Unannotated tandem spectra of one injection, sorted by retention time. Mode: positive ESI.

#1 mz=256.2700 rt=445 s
BEGIN PEAKS
144.1780 ... 999
71.0838 ... 295
154.0819 ... 230
184.1142 ... 228
148.0657 ... 191
157.0973 ... 180
199.1463 ... 170
184.0995 ... 154
185.1196 ... 143
211.0528 ... 140
131.0851 ... 132
198.1306 ... 119
184.1246 ... 116
195.1261 ... 114
95.0666 ... 109
91.0580 ... 103
167.0669 ... 101
187.0336 ... 101
END PEAKS

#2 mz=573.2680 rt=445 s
BEGIN PEAKS
469.0893 ... 999
469.0704 ... 687
470.0884 ... 603
353.0013 ... 526
527.1316 ... 434
352.9865 ... 290
533.1385 ... 287
265.1083 ... 282
291.2489 ... 270
411.0356 ... 254
556.3514 ... 254
353.9975 ... 242
564.2736 ... 242
151.1040 ... 233
495.0577 ... 233
207.0687 ... 201
418.0623 ... 197
381.2224 ... 184
END PEAKS

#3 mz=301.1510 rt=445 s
BEGIN PEAKS
85.0631 ... 999
250.1394 ... 725
88.8724 ... 702
220.1348 ... 691
91.0571 ... 591
245.1231 ... 546
131.0826 ... 502
133.1107 ... 490
122.0656 ... 446
125.0614 ... 390
185.0940 ... 390
225.1300 ... 390
199.1138 ... 379
161.1256 ... 368
85.0686 ... 364
117.0709 ... 357
254.1744 ... 357
151.0434 ... 345
END PEAKS

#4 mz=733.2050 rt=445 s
BEGIN PEAKS
733.2119 ... 999
149.0255 ... 47
207.0723 ... 39
443.3280 ... 37
281.1017 ... 36
548.2345 ... 31
686.3889 ... 29
265.1023 ... 29
707.6202 ... 29
688.1544 ... 28
594.2664 ... 26
634.2773 ... 26
466.3047 ... 26
670.3925 ... 24
207.1095 ... 23
247.1073 ... 22
555.6793 ... 22
661.2105 ... 21
END PEAKS

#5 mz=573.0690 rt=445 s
BEGIN PEAKS
469.0859 ... 999
527.1410 ... 293
352.9915 ... 237
527.1175 ... 196
470.0826 ... 191
537.3685 ... 137
411.0287 ... 114
343.6758 ... 113
442.2844 ... 108
86.0674 ... 98
215.1668 ... 96
427.9988 ... 88
533.1323 ... 88
265.1006 ... 87
469.1167 ... 83
123.9156 ... 72
211.0852 ... 72
411.0513 ... 69
END PEAKS

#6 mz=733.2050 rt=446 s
BEGIN PEAKS
265.1100 ... 999
649.8440 ... 785
511.1644 ... 760
435.1704 ... 714
509.1440 ... 642
125.1059 ... 571
406.2416 ... 563
466.7140 ... 555
667.4836 ... 436
448.2280 ... 365
347.1638 ... 349
241.1587 ... 333
715.3218 ... 325
207.0703 ... 317
713.8062 ... 317
281.0886 ... 301
651.1671 ... 278
437.2415 ... 270
END PEAKS

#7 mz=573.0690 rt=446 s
BEGIN PEAKS
527.1219 ... 999
469.0794 ... 899
469.0963 ... 830
207.0639 ... 660
510.2305 ... 528
527.1505 ... 491
353.1869 ... 415
352.9947 ... 400
265.1104 ... 394
470.0861 ... 359
470.0995 ... 328
287.1312 ... 302
149.0309 ... 282
555.2830 ... 277
280.1606 ... 256
545.7998 ... 251
565.3293 ... 251
460.2585 ... 241
END PEAKS

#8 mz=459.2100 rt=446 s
BEGIN PEAKS
333.1333 ... 999
185.1172 ... 626
167.1062 ... 533
315.1250 ... 471
441.3063 ... 394
149.1413 ... 381
316.1371 ... 307
149.0273 ... 245
159.1253 ... 228
119.0925 ... 224
207.0619 ... 221
423.0080 ... 216
133.0421 ... 211
392.2274 ... 211
319.9304 ... 207
189.0155 ... 204
207.0708 ... 198
286.2374 ... 195
END PEAKS

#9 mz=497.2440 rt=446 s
BEGIN PEAKS
424.2397 ... 999
349.1967 ... 654
196.0822 ... 617
319.1812 ... 563
440.1825 ... 563
314.2586 ... 545
207.1483 ... 535
415.1673 ... 535
208.0726 ... 490
155.1447 ... 427
207.0659 ... 427
378.2345 ... 427
130.0608 ... 418
378.3203 ... 418
407.7959 ... 418
365.2661 ... 399
479.3336 ... 390
101.0679 ... 374
END PEAKS

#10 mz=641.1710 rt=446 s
BEGIN PEAKS
493.1698 ... 999
435.1085 ... 470
435.1343 ... 410
494.1668 ... 242
436.1262 ... 235
207.0630 ... 171
149.0210 ... 143
247.1021 ... 134
493.2195 ... 109
208.0753 ... 108
494.1867 ... 101
494.7235 ... 98
265.1031 ... 82
436.1013 ... 72
604.3291 ... 71
616.3262 ... 70
355.9029 ... 64
606.2154 ... 64
END PEAKS

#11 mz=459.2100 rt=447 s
BEGIN PEAKS
333.1290 ... 999
442.3669 ... 956
167.1079 ... 814
317.1378 ... 651
315.1254 ... 598
315.1365 ... 532
148.0955 ... 473
399.3347 ... 402
185.1265 ... 337
189.0141 ... 331
221.1179 ... 331
401.1939 ... 315
91.0641 ... 277
216.0801 ... 277
189.0930 ... 266
265.1147 ... 255
112.1115 ... 250
93.0323 ... 244
END PEAKS

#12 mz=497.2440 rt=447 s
BEGIN PEAKS
497.2410 ... 999
284.3255 ... 295
273.1078 ... 226
207.0777 ... 225
369.2083 ... 218
149.0263 ... 215
173.1398 ... 199
453.2115 ... 183
451.2042 ... 176
194.1978 ... 172
273.1257 ... 168
207.0651 ... 164
231.1398 ... 164
161.1019 ... 157
168.1507 ... 157
389.2207 ... 157
311.2134 ... 153
155.1438 ... 145
END PEAKS

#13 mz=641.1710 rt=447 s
BEGIN PEAKS
493.1675 ... 999
435.1175 ... 708
229.0544 ... 223
494.1819 ... 223
493.1916 ... 186
436.1315 ... 184
207.0716 ... 168
265.1131 ... 125
435.1400 ... 120
267.1607 ... 103
411.6964 ... 91
497.2838 ... 89
581.1769 ... 86
282.2102 ... 83
287.0985 ... 72
265.1043 ... 71
413.1299 ... 70
592.7776 ... 64
END PEAKS

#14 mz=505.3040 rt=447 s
BEGIN PEAKS
265.1087 ... 999
207.0650 ... 976
413.1257 ... 756
355.0812 ... 529
471.1683 ... 370
149.0271 ... 141
149.0209 ... 115
297.0431 ... 98
189.0536 ... 93
456.0558 ... 51
195.1760 ... 49
229.0521 ... 45
472.1812 ... 41
356.0836 ... 39
247.0914 ... 37
266.1192 ... 37
247.1048 ... 34
305.1946 ... 32
END PEAKS

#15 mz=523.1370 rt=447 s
BEGIN PEAKS
309.0711 ... 999
207.0691 ... 532
247.0626 ... 432
149.0258 ... 369
207.0520 ... 292
349.1107 ... 283
310.0786 ... 281
403.0905 ... 279
309.0862 ... 269
451.2074 ... 255
255.0875 ... 252
339.1928 ... 238
375.1500 ... 234
238.0881 ... 183
479.2319 ... 172
112.1229 ... 169
327.1219 ... 155
477.2786 ... 152
END PEAKS

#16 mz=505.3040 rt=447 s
BEGIN PEAKS
265.1078 ... 999
207.0654 ... 951
355.0832 ... 801
413.1257 ... 659
471.1670 ... 388
149.0273 ... 331
395.1176 ... 125
189.0561 ... 110
149.0205 ... 89
297.0381 ... 87
414.1269 ... 72
356.0922 ... 60
323.1565 ... 40
247.0986 ... 38
447.2188 ... 34
189.0708 ... 28
287.0960 ... 27
395.1002 ... 26
END PEAKS

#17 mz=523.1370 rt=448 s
BEGIN PEAKS
309.0799 ... 999
207.0698 ... 746
237.0715 ... 571
149.0255 ... 508
255.0858 ... 478
299.1025 ... 426
327.1246 ... 378
320.1768 ... 281
350.1198 ... 281
404.7287 ... 256
483.3133 ... 243
207.0623 ... 241
303.0872 ... 235
247.0987 ... 214
255.1436 ... 210
155.0645 ... 206
295.1772 ... 197
214.2383 ... 180
END PEAKS

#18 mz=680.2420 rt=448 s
BEGIN PEAKS
471.1656 ... 999
265.1092 ... 680
207.0659 ... 355
627.2108 ... 347
472.1634 ... 310
645.2218 ... 305
413.1281 ... 229
215.0934 ... 207
355.0924 ... 191
569.1577 ... 108
414.1258 ... 89
297.0521 ... 85
453.1634 ... 81
680.2511 ... 73
157.0491 ... 72
381.1249 ... 69
628.2057 ... 69
663.4556 ... 69
END PEAKS

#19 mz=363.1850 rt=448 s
BEGIN PEAKS
149.0256 ... 999
189.0530 ... 427
207.0693 ... 225
121.0308 ... 145
260.2494 ... 95
249.1633 ... 87
323.1864 ... 85
322.1522 ... 68
208.0771 ... 67
190.0542 ... 56
253.0806 ... 56
275.1916 ... 56
150.0303 ... 55
156.0664 ... 53
111.0787 ... 48
219.0524 ... 48
189.1007 ... 44
300.1034 ... 44
END PEAKS

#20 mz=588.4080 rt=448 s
BEGIN PEAKS
117.0893 ... 999
117.0978 ... 360
588.4084 ... 323
265.1143 ... 306
100.1123 ... 275
485.0690 ... 259
59.0476 ... 239
207.0730 ... 233
147.1056 ... 219
570.2562 ... 209
545.2531 ... 180
482.2676 ... 173
208.0675 ... 170
530.2479 ... 163
147.0772 ... 156
364.1649 ... 156
552.4426 ... 153
175.1338 ... 136
END PEAKS

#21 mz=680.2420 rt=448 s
BEGIN PEAKS
471.1651 ... 999
265.1136 ... 936
645.2211 ... 587
265.1010 ... 579
413.1250 ... 451
207.0738 ... 279
646.2245 ... 211
627.2080 ... 207
472.1776 ... 188
157.0540 ... 160
414.1302 ... 135
593.3922 ... 132
479.1919 ... 130
414.1438 ... 123
672.8561 ... 121
215.0955 ... 117
277.1014 ... 108
395.1524 ... 104
END PEAKS

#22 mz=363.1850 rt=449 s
BEGIN PEAKS
149.0236 ... 999
207.0702 ... 243
149.0355 ... 232
322.1598 ... 134
303.2117 ... 107
150.0262 ... 106
189.0508 ... 98
189.0614 ... 88
275.1956 ... 79
81.0747 ... 78
189.1128 ... 74
345.2072 ... 72
319.2122 ... 71
317.2243 ... 69
69.0675 ... 67
208.1469 ... 63
213.1735 ... 63
122.0202 ... 60
END PEAKS

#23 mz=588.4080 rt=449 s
BEGIN PEAKS
175.1385 ... 999
588.4092 ... 756
149.0293 ... 602
117.0912 ... 601
117.0991 ... 496
570.2052 ... 463
207.0606 ... 431
265.1140 ... 402
485.3476 ... 353
451.0119 ... 337
441.2039 ... 331
233.1791 ... 325
347.1627 ... 309
103.0453 ... 287
433.0740 ... 281
355.1356 ... 276
368.9742 ... 273
327.1695 ... 270
END PEAKS

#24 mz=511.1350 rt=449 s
BEGIN PEAKS
265.1073 ... 999
453.1165 ... 771
454.1236 ... 268
207.0671 ... 261
149.0271 ... 73
266.1085 ... 72
229.0475 ... 42
395.0805 ... 28
229.0607 ... 26
208.0663 ... 26
189.0506 ... 25
END PEAKS

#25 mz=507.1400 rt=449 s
BEGIN PEAKS
265.1084 ... 999
207.0638 ... 636
266.1237 ... 420
247.0651 ... 387
449.1247 ... 369
305.0921 ... 347
247.0550 ... 335
149.0284 ... 299
209.1242 ... 299
266.1116 ... 260
153.0913 ... 247
166.1191 ... 215
283.1131 ... 193
287.0830 ... 190
91.0553 ... 186
273.0966 ... 167
261.1136 ... 161
493.3118 ... 157
END PEAKS

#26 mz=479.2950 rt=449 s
BEGIN PEAKS
479.2947 ... 999
207.0710 ... 211
359.1978 ... 141
175.0418 ... 112
438.2179 ... 110
155.0233 ... 103
391.1666 ... 103
207.1236 ... 99
434.8026 ... 99
229.0463 ... 90
173.0164 ... 86
280.2065 ... 86
331.1301 ... 86
235.1465 ... 81
249.1331 ... 81
397.2148 ... 81
210.1299 ... 79
355.1875 ... 79
END PEAKS

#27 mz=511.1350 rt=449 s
BEGIN PEAKS
265.1091 ... 999
453.1162 ... 636
207.0670 ... 247
454.1160 ... 87
189.0549 ... 81
229.0484 ... 75
454.1371 ... 72
100.0834 ... 59
149.0312 ... 56
208.0693 ... 50
351.2112 ... 49
266.1078 ... 49
149.0208 ... 47
411.1245 ... 47
471.2737 ... 47
379.2440 ... 44
205.1676 ... 43
494.3000 ... 40
END PEAKS

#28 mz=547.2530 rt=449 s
BEGIN PEAKS
265.1085 ... 999
291.1208 ... 817
432.1970 ... 779
419.3183 ... 749
508.3016 ... 749
207.0620 ... 680
431.1899 ... 643
507.3160 ... 576
265.1518 ... 575
379.1960 ... 371
235.1426 ... 356
414.1953 ... 356
301.1779 ... 348
345.1095 ... 333
149.0230 ... 325
165.0951 ... 325
218.1260 ... 325
259.1539 ... 325
END PEAKS

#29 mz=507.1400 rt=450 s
BEGIN PEAKS
265.1103 ... 999
305.1038 ... 401
207.0716 ... 229
207.0610 ... 221
305.0901 ... 202
149.0268 ... 200
208.0699 ... 163
240.2327 ... 146
247.0591 ... 141
301.1015 ... 126
356.0924 ... 124
390.2865 ... 124
466.1724 ... 111
300.2086 ... 109
361.1040 ... 106
245.1184 ... 93
261.1163 ... 89
449.1263 ... 89
END PEAKS

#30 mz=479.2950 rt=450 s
BEGIN PEAKS
461.2696 ... 999
251.1459 ... 813
402.2596 ... 759
311.1099 ... 693
387.1796 ... 652
272.1680 ... 599
356.0475 ... 599
107.0809 ... 586
149.0235 ... 586
215.0601 ... 586
434.1866 ... 573
374.1448 ... 560
419.3606 ... 560
259.0862 ... 506
371.2483 ... 493
377.2788 ... 493
265.0906 ... 466
345.1199 ... 466
END PEAKS

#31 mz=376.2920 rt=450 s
BEGIN PEAKS
294.2429 ... 999
294.2590 ... 209
317.2041 ... 176
295.2497 ... 129
295.2365 ... 119
335.1950 ... 118
126.1260 ... 116
174.0751 ... 115
274.2164 ... 106
147.0865 ... 104
129.0159 ... 100
222.1507 ... 98
206.1956 ... 92
277.2405 ... 92
109.1004 ... 89
152.1473 ... 89
167.1332 ... 80
246.1227 ... 64
END PEAKS

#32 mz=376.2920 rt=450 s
BEGIN PEAKS
294.2447 ... 999
335.1901 ... 434
295.2463 ... 148
315.2059 ... 143
313.1465 ... 113
126.1315 ... 111
122.1022 ... 89
245.0424 ... 88
140.0856 ... 85
336.1475 ... 82
174.0717 ... 79
308.2900 ... 76
150.1293 ... 74
147.1217 ... 72
120.0458 ... 71
95.0868 ... 63
214.0670 ... 63
276.2277 ... 63
END PEAKS

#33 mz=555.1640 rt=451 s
BEGIN PEAKS
327.1224 ... 999
229.0819 ... 282
434.1561 ... 280
269.0876 ... 226
514.2845 ... 225
229.0549 ... 219
229.0699 ... 215
247.0747 ... 159
361.2471 ... 144
255.1695 ... 141
548.2494 ... 141
189.0621 ... 139
331.1920 ... 136
519.3193 ... 131
351.2247 ... 111
253.1527 ... 109
283.1850 ... 109
515.2057 ... 109
END PEAKS

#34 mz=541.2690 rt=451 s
BEGIN PEAKS
265.1191 ... 999
265.1072 ... 743
514.3210 ... 673
135.1216 ... 619
490.2147 ... 597
255.1546 ... 532
193.1244 ... 500
439.1177 ... 488
245.8644 ... 478
495.2789 ... 467
280.1686 ... 456
126.0720 ... 445
339.1723 ... 445
342.0852 ... 423
121.0386 ... 413
445.7420 ... 413
225.1206 ... 402
413.2846 ... 402
END PEAKS

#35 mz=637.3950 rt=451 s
BEGIN PEAKS
405.7443 ... 999
539.6201 ... 772
388.1878 ... 546
556.2896 ... 507
189.1016 ... 492
322.2233 ... 460
483.1675 ... 367
580.1750 ... 351
388.1573 ... 312
221.1562 ... 304
281.2030 ... 304
395.1161 ... 304
596.2635 ... 281
616.3316 ... 281
266.1110 ... 273
499.6613 ... 258
530.2341 ... 258
574.3275 ... 258
END PEAKS

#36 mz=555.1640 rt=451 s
BEGIN PEAKS
327.1237 ... 999
229.0703 ... 841
340.2192 ... 338
551.3065 ... 292
272.8279 ... 288
265.1113 ... 280
448.3638 ... 269
269.0810 ... 254
207.0705 ... 238
327.1465 ... 238
305.0974 ... 211
125.0306 ... 203
149.0642 ... 200
240.1857 ... 165
328.1207 ... 165
189.0557 ... 161
428.3178 ... 150
468.1695 ... 150
END PEAKS

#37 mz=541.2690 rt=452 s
BEGIN PEAKS
367.2905 ... 999
265.1000 ... 889
411.2029 ... 705
393.1786 ... 693
207.0688 ... 658
465.7446 ... 576
221.1019 ... 529
293.1813 ... 494
290.1611 ... 458
438.1918 ... 447
99.0810 ... 435
149.0246 ... 435
266.1043 ... 435
501.3391 ... 423
200.1197 ... 411
273.1101 ... 411
501.2304 ... 411
317.1819 ... 399
END PEAKS

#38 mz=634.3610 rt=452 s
BEGIN PEAKS
242.2123 ... 999
314.2360 ... 959
142.1239 ... 730
265.1031 ... 364
572.3805 ... 288
243.2123 ... 246
315.2322 ... 240
625.8184 ... 240
311.2309 ... 202
265.1178 ... 147
468.2117 ... 139
345.2038 ... 128
273.0910 ... 122
558.2770 ... 119
502.0925 ... 116
617.2282 ... 113
151.1239 ... 110
357.1627 ... 107
END PEAKS

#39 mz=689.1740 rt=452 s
BEGIN PEAKS
671.3939 ... 999
251.0989 ... 816
237.0728 ... 613
149.0240 ... 511
522.6251 ... 503
265.1115 ... 481
591.1590 ... 401
641.3748 ... 401
672.3116 ... 401
591.1854 ... 394
487.1923 ... 379
229.0535 ... 365
443.1817 ... 357
369.2578 ... 350
425.0816 ... 306
306.0982 ... 277
667.2620 ... 270
681.3671 ... 263
END PEAKS

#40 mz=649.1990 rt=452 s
BEGIN PEAKS
435.1296 ... 999
558.8200 ... 467
421.1523 ... 445
229.0483 ... 381
229.0791 ... 354
551.1167 ... 338
367.1895 ... 333
269.1005 ... 306
247.1122 ... 257
428.2204 ... 252
437.0716 ... 252
265.1046 ... 240
329.1448 ... 236
603.3591 ... 220
624.8862 ... 215
472.0757 ... 209
498.2935 ... 209
157.0499 ... 198
END PEAKS

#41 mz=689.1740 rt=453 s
BEGIN PEAKS
265.1086 ... 999
341.1960 ... 762
373.0044 ... 712
413.1355 ... 624
218.0484 ... 612
483.2837 ... 562
427.3316 ... 525
652.7653 ... 525
503.3304 ... 487
149.0250 ... 475
242.1516 ... 475
441.1414 ... 475
428.6889 ... 462
537.7163 ... 462
150.0268 ... 450
526.2921 ... 450
422.0945 ... 437
355.2343 ... 425
END PEAKS

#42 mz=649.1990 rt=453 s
BEGIN PEAKS
503.2415 ... 999
435.1319 ... 905
558.2221 ... 861
269.1021 ... 775
435.1474 ... 698
149.0237 ... 663
112.1114 ... 560
542.7837 ... 542
502.2093 ... 500
610.7990 ... 491
453.1171 ... 422
472.5424 ... 422
295.2295 ... 405
296.2284 ... 388
436.1278 ... 370
568.8510 ... 370
381.1404 ... 362
621.8601 ... 362
END PEAKS

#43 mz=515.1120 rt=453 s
BEGIN PEAKS
229.0504 ... 999
207.0670 ... 514
367.1153 ... 273
149.0295 ... 138
149.0214 ... 121
171.0123 ... 106
171.0030 ... 86
150.0284 ... 62
365.1891 ... 43
395.0769 ... 41
230.0494 ... 40
215.0518 ... 39
197.1591 ... 37
265.1094 ... 37
302.0969 ... 36
368.1261 ... 35
507.7781 ... 32
130.0519 ... 31
END PEAKS

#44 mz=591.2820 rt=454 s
BEGIN PEAKS
483.2264 ... 999
475.2169 ... 687
100.1164 ... 672
268.2386 ... 601
529.2567 ... 538
535.2463 ... 523
377.1098 ... 492
435.8344 ... 398
344.9473 ... 390
519.3848 ... 351
415.1472 ... 343
466.7780 ... 343
471.0778 ... 343
449.1281 ... 336
549.7510 ... 336
573.3338 ... 312
527.6806 ... 297
349.2362 ... 289
END PEAKS

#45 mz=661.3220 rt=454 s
BEGIN PEAKS
207.0655 ... 999
265.1104 ... 593
149.0276 ... 568
645.3113 ... 477
117.0948 ... 434
329.2081 ... 377
644.3154 ... 371
436.2040 ... 358
638.8450 ... 352
633.3404 ... 302
433.2177 ... 295
582.2394 ... 295
376.2602 ... 289
521.1882 ... 283
421.0963 ... 258
652.3204 ... 258
247.0898 ... 226
297.1874 ... 220
END PEAKS

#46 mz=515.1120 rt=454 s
BEGIN PEAKS
229.0491 ... 999
207.0691 ... 432
149.0216 ... 141
367.1251 ... 106
367.1086 ... 105
171.0054 ... 82
247.0644 ... 77
230.0516 ... 70
288.1624 ... 54
395.1112 ... 51
472.2443 ... 49
433.1978 ... 48
327.1292 ... 44
208.0699 ... 43
234.1355 ... 41
190.1055 ... 36
89.0604 ... 35
328.1259 ... 34
END PEAKS

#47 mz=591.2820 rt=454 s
BEGIN PEAKS
474.2926 ... 999
513.1473 ... 942
207.0647 ... 774
117.0785 ... 689
393.2133 ... 647
547.3445 ... 633
148.0675 ... 619
509.7657 ... 619
475.2050 ... 591
311.1945 ... 577
364.1678 ... 577
527.3754 ... 577
455.2436 ... 549
493.2205 ... 549
285.0850 ... 521
573.4001 ... 521
214.0947 ... 506
430.2693 ... 506
END PEAKS

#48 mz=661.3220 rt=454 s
BEGIN PEAKS
207.0670 ... 999
265.1102 ... 659
431.1981 ... 526
616.2241 ... 446
265.1222 ... 426
414.1345 ... 413
442.2069 ... 413
471.1767 ... 393
266.1232 ... 380
441.2249 ... 366
266.1107 ... 326
643.3050 ... 306
123.0860 ... 300
369.2342 ... 293
539.1370 ... 293
275.1746 ... 286
514.6573 ... 280
363.1981 ... 260
END PEAKS

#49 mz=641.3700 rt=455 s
BEGIN PEAKS
506.3077 ... 999
266.1850 ... 823
432.2599 ... 555
265.1094 ... 500
491.2676 ... 444
155.0748 ... 426
393.2283 ... 426
623.2820 ... 416
END PEAKS

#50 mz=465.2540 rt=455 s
BEGIN PEAKS
293.1796 ... 999
426.1571 ... 989
194.1675 ... 957
207.0707 ... 907
448.3112 ... 830
223.1218 ... 731
325.1444 ... 717
279.1423 ... 703
269.1128 ... 689
133.0854 ... 675
266.1205 ... 675
161.0622 ... 633
109.1046 ... 619
379.2156 ... 619
247.0631 ... 605
353.1516 ... 605
162.0626 ... 591
329.1936 ... 549
END PEAKS

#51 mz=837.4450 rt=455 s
BEGIN PEAKS
837.4473 ... 999
363.1403 ... 24
830.2075 ... 20
690.6600 ... 19
793.4230 ... 17
431.2171 ... 14
346.8090 ... 14
702.7678 ... 11
339.1371 ... 11
780.3372 ... 11
821.5873 ... 11
616.2476 ... 11
259.1681 ... 10
501.2771 ... 10
591.6960 ... 10
564.4025 ... 10
756.2367 ... 10
357.2935 ... 9
END PEAKS

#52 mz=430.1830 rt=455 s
BEGIN PEAKS
331.1005 ... 999
149.0257 ... 567
332.0959 ... 506
311.1161 ... 479
430.1845 ... 417
201.1231 ... 398
167.1259 ... 378
279.1805 ... 378
352.2198 ... 371
207.0547 ... 358
384.2683 ... 358
370.2483 ... 351
330.2072 ... 344
337.8004 ... 331
231.1848 ... 317
329.2143 ... 317
97.1064 ... 290
284.3093 ... 290
END PEAKS

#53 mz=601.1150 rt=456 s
BEGIN PEAKS
453.1164 ... 999
265.1092 ... 333
305.1055 ... 320
395.0764 ... 274
601.1211 ... 192
207.0687 ... 169
454.1224 ... 154
435.1087 ... 152
305.0940 ... 151
337.1716 ... 140
266.1185 ... 124
441.2144 ... 113
129.0941 ... 93
385.2160 ... 91
379.2869 ... 80
413.1207 ... 69
247.0593 ... 68
570.3406 ... 62
END PEAKS

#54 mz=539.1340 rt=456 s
BEGIN PEAKS
265.1100 ... 999
207.0666 ... 526
149.0249 ... 448
453.1227 ... 387
503.3239 ... 335
265.1007 ... 291
208.0649 ... 207
266.0998 ... 185
460.4900 ... 171
305.1227 ... 169
454.1220 ... 169
499.2986 ... 163
293.1609 ... 161
215.1273 ... 158
321.1784 ... 150
293.0965 ... 148
271.1606 ... 148
207.0748 ... 147
END PEAKS

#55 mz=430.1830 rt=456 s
BEGIN PEAKS
303.0876 ... 999
331.0989 ... 944
264.0808 ... 692
412.2540 ... 659
207.0671 ... 659
335.2272 ... 582
184.2195 ... 560
348.2652 ... 538
287.1618 ... 516
393.2558 ... 516
155.0694 ... 505
321.2055 ... 494
267.1537 ... 483
280.2201 ... 483
398.2366 ... 483
218.0340 ... 472
265.1056 ... 472
319.2573 ... 472
END PEAKS

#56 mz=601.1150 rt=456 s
BEGIN PEAKS
453.1158 ... 999
305.1040 ... 656
395.0715 ... 351
207.0656 ... 321
265.1067 ... 247
266.1199 ... 217
229.0489 ... 143
199.1196 ... 140
592.8190 ... 134
247.0590 ... 131
413.1395 ... 127
436.1205 ... 109
454.1248 ... 108
547.3221 ... 101
306.1066 ... 96
539.2493 ... 95
454.1126 ... 90
541.2946 ... 80
END PEAKS

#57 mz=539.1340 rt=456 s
BEGIN PEAKS
265.1098 ... 999
539.1376 ... 430
149.0308 ... 384
453.1092 ... 278
207.0624 ... 277
293.1119 ... 260
391.0766 ... 217
503.2344 ... 184
266.1111 ... 175
207.0705 ... 175
208.0755 ... 174
320.2314 ... 156
215.1340 ... 139
378.2089 ... 139
87.0469 ... 131
200.1169 ... 126
229.0497 ... 126
155.0802 ... 124
END PEAKS

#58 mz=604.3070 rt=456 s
BEGIN PEAKS
413.1260 ... 999
414.1287 ... 216
207.0651 ... 177
149.0257 ... 118
363.1089 ... 114
287.1543 ... 90
355.0857 ... 84
297.0478 ... 81
575.3071 ... 80
587.3046 ... 78
494.2884 ... 74
130.0414 ... 60
560.2401 ... 59
588.2391 ... 59
430.2513 ... 57
487.3028 ... 57
421.1609 ... 56
556.3122 ... 56
END PEAKS

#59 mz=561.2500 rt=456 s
BEGIN PEAKS
337.1983 ... 999
543.2545 ... 529
265.1095 ... 440
217.0853 ... 434
258.1820 ... 414
247.0632 ... 361
318.6658 ... 346
207.0653 ... 330
252.1371 ... 309
503.2257 ... 303
506.1638 ... 251
281.1562 ... 246
275.2038 ... 241
527.3192 ... 241
333.1167 ... 236
247.1599 ... 230
544.2685 ... 225
338.1846 ... 220
END PEAKS

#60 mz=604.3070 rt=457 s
BEGIN PEAKS
413.1217 ... 999
413.1387 ... 468
207.0714 ... 413
157.0480 ... 396
560.6303 ... 290
554.8018 ... 186
207.0628 ... 181
414.1325 ... 180
586.4309 ... 178
355.0765 ... 172
471.1750 ... 169
273.9347 ... 139
311.2475 ... 139
150.0346 ... 128
290.1606 ... 128
421.1398 ... 126
587.1666 ... 126
279.1010 ... 123
END PEAKS

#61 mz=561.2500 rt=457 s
BEGIN PEAKS
337.1995 ... 999
207.0684 ... 262
308.1935 ... 236
265.1127 ... 223
304.0770 ... 168
412.2062 ... 144
486.2495 ... 144
194.9908 ... 139
315.1324 ... 139
515.2219 ... 131
544.2597 ... 131
377.1917 ... 129
545.2723 ... 129
325.0299 ... 126
331.2087 ... 123
126.0685 ... 115
155.0799 ... 113
339.1384 ... 113
END PEAKS

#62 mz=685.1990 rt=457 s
BEGIN PEAKS
265.1154 ... 999
581.1676 ... 635
639.3044 ... 611
208.0650 ... 503
229.0472 ... 454
229.0599 ... 454
471.1677 ... 446
582.1637 ... 446
419.2831 ... 380
668.2509 ... 371
462.1708 ... 363
265.0995 ... 355
461.1452 ... 355
585.8179 ... 355
289.1724 ... 330
292.1981 ... 322
511.1565 ... 314
553.0785 ... 314
END PEAKS

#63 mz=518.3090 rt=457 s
BEGIN PEAKS
413.2162 ... 999
295.1971 ... 617
333.2013 ... 414
131.0800 ... 389
131.0718 ... 363
229.0529 ... 345
427.2458 ... 331
103.0451 ... 327
414.2223 ... 322
103.0357 ... 313
315.1516 ... 281
265.1073 ... 276
219.1352 ... 272
355.0836 ... 272
311.0621 ... 249
261.1962 ... 239
341.1125 ... 239
487.2514 ... 239
END PEAKS

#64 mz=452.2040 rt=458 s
BEGIN PEAKS
207.0674 ... 999
330.2140 ... 510
377.1172 ... 481
140.1473 ... 423
395.1098 ... 415
339.0950 ... 394
375.2167 ... 372
223.1219 ... 364
189.0571 ... 357
109.1074 ... 328
327.0586 ... 328
347.1702 ... 328
416.2734 ... 306
178.0661 ... 299
164.0777 ... 292
195.1260 ... 292
434.2227 ... 292
266.1218 ... 284
END PEAKS

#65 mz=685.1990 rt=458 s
BEGIN PEAKS
543.7197 ... 999
621.0255 ... 816
265.1125 ... 764
551.2153 ... 678
547.2308 ... 669
627.2128 ... 614
372.1760 ... 541
581.1704 ... 504
461.1454 ... 490
439.2184 ... 486
413.1243 ... 477
506.9786 ... 477
525.7384 ... 477
562.2607 ... 458
247.1016 ... 449
193.0998 ... 422
383.2401 ... 422
493.1596 ... 422
END PEAKS

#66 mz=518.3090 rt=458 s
BEGIN PEAKS
518.3158 ... 999
207.0683 ... 965
124.1281 ... 502
177.1376 ... 464
496.1260 ... 350
413.2119 ... 313
103.0464 ... 312
427.2366 ... 309
203.1523 ... 298
413.2300 ... 298
131.0743 ... 279
357.2139 ... 279
447.2690 ... 275
103.0373 ... 264
220.1427 ... 246
501.2467 ... 232
266.1118 ... 199
282.1569 ... 194
END PEAKS

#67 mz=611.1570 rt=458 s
BEGIN PEAKS
265.1109 ... 999
453.1186 ... 474
423.2000 ... 351
471.1726 ... 286
472.1792 ... 214
207.0658 ... 190
437.2168 ... 134
454.1063 ... 112
472.1648 ... 103
149.0219 ... 89
553.1340 ... 86
189.0556 ... 80
266.1155 ... 74
454.1217 ... 73
512.1588 ... 71
121.0402 ... 68
387.0974 ... 67
229.0488 ... 65
END PEAKS

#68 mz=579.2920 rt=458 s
BEGIN PEAKS
207.0708 ... 999
523.4191 ... 625
208.0872 ... 607
217.1081 ... 560
477.3236 ... 532
166.0950 ... 514
173.0866 ... 513
534.2933 ... 457
550.3096 ... 420
492.2274 ... 411
533.2349 ... 396
570.3092 ... 388
413.1787 ... 373
149.0258 ... 364
516.3812 ... 355
544.2976 ... 355
199.1084 ... 308
245.1191 ... 308
END PEAKS

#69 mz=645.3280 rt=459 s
BEGIN PEAKS
372.2100 ... 999
405.1829 ... 849
432.6616 ... 663
471.1678 ... 557
112.1141 ... 539
475.0158 ... 451
251.0989 ... 442
460.7617 ... 442
529.3044 ... 433
628.3471 ... 433
207.0683 ... 424
414.1271 ... 424
627.3265 ... 407
164.0236 ... 363
413.1116 ... 354
600.2718 ... 354
149.0227 ... 345
355.0827 ... 345
END PEAKS

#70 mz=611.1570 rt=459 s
BEGIN PEAKS
265.1096 ... 999
453.1224 ... 533
471.1703 ... 403
454.1185 ... 190
423.1921 ... 153
511.1620 ... 136
413.1190 ... 130
413.1358 ... 113
408.2170 ... 113
207.0676 ... 108
472.1805 ... 108
606.3487 ... 98
355.0794 ... 94
463.1532 ... 91
266.1156 ... 85
189.0598 ... 82
437.2197 ... 74
593.1657 ... 71
END PEAKS

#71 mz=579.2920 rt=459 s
BEGIN PEAKS
579.2993 ... 999
550.2850 ... 197
145.0800 ... 139
207.0624 ... 99
433.2506 ... 95
525.7889 ... 75
565.4202 ... 75
243.1690 ... 72
519.1548 ... 72
283.1540 ... 69
454.0849 ... 66
167.1160 ... 63
409.1602 ... 61
509.3361 ... 61
539.3175 ... 61
198.1601 ... 58
408.2557 ... 58
207.0719 ... 56
END PEAKS

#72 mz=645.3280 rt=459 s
BEGIN PEAKS
355.0733 ... 999
207.0682 ... 934
413.1308 ... 767
541.1821 ... 740
196.1810 ... 648
272.1465 ... 629
215.1012 ... 611
543.1897 ... 601
265.1128 ... 592
133.0869 ... 565
386.2047 ... 565
620.3765 ... 500
439.2380 ... 481
273.1222 ... 398
460.3005 ... 379
395.1104 ... 370
639.6711 ... 370
191.0999 ... 361
END PEAKS

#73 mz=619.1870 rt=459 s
BEGIN PEAKS
413.1237 ... 999
207.0667 ... 177
355.0816 ... 162
414.1277 ... 133
149.0205 ... 38
149.0297 ... 36
247.1021 ... 34
356.0963 ... 34
297.0482 ... 33
297.0374 ... 24
96.0838 ... 23
355.1006 ... 21
END PEAKS

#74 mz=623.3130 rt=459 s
BEGIN PEAKS
567.1295 ... 999
594.3034 ... 911
595.3201 ... 790
249.1376 ... 725
606.3528 ... 725
187.1001 ... 681
437.2368 ... 670
265.1060 ... 626
492.1953 ... 626
148.0907 ... 615
474.8437 ... 593
585.3303 ... 582
578.3485 ... 549
255.1309 ... 483
151.0791 ... 472
525.2839 ... 472
263.1490 ... 461
444.1715 ... 461
END PEAKS

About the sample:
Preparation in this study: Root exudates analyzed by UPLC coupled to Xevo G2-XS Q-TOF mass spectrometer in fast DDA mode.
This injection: run type: pooled QC
Dataset: CoverCrop RootExudates LCMS/MS DDA
Repository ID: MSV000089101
